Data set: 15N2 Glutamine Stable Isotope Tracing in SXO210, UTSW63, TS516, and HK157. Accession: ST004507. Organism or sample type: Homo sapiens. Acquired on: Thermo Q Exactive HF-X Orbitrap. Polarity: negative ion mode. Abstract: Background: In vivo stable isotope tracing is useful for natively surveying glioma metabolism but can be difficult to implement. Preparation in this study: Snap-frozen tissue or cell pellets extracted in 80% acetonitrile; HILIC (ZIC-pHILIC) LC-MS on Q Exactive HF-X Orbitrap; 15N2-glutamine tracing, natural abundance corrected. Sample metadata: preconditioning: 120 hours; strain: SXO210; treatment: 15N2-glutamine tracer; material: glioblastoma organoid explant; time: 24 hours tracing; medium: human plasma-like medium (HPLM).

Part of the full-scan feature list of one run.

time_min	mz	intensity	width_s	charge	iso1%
10.65	272.922	6.8e4	6	-	-
10.65	359.041	6.5e4	5	-	-
10.65	282.948	6.4e4	14	-	-
10.65	134.916	6.2e4	12	-	-
10.65	254.866	5.5e4	8	-	-
10.65	292.822	5.3e4	8	-	-
10.67	272.883	2.9e5	12	-	-
10.67	79.957	9.2e4	10	-	-
10.67	273.883	8.9e4	9	-	-
10.67	350.861	6.4e4	16	-	-
10.67	201.990	6.3e4	8	-	-
10.67	358.851	5.1e4	7	-	-
10.67	140.967	5.0e4	10	-	-
10.69	156.991	7.0e5	6	-	-
10.69	107.036	7.9e4	8	-	-
10.69	107.025	5.3e4	6	-	-
10.71	138.971	9.2e5	7	-	-
10.71	289.068	5.4e5	8	1	11
10.71	271.057	2.5e5	8	-	-
10.71	261.073	1.4e5	14	-	-
10.71	225.216	1.3e5	15	-	-
10.71	335.903	6.4e4	16	-	-
10.71	124.004	6.1e4	14	-	-
10.73	164.979	9.0e5	19	-	-
10.73	165.037	1.4e5	20	-	-
10.73	174.041	5.0e4	12	-	-
10.75	121.005	2.5e5	13	-	-
10.75	121.039	7.4e4	22	-	-
10.75	351.013	5.5e4	46	-	-
10.77	156.030	5.9e4	28	-	-
10.79	197.958	4.9e4	22	-	-
10.81	388.892	5.9e4	21	-	-
10.83	122.033	7.8e5	6	-	-
10.83	147.030	5.2e4	30	-	-
10.83	356.899	5.1e4	20	-	-
10.85	310.902	9.6e4	5	-	-
10.85	91.030	9.5e4	6	-	-
10.85	370.869	5.8e4	14	-	-
10.85	314.928	5.0e4	13	-	-
10.91	280.958	5.3e4	19	-	-
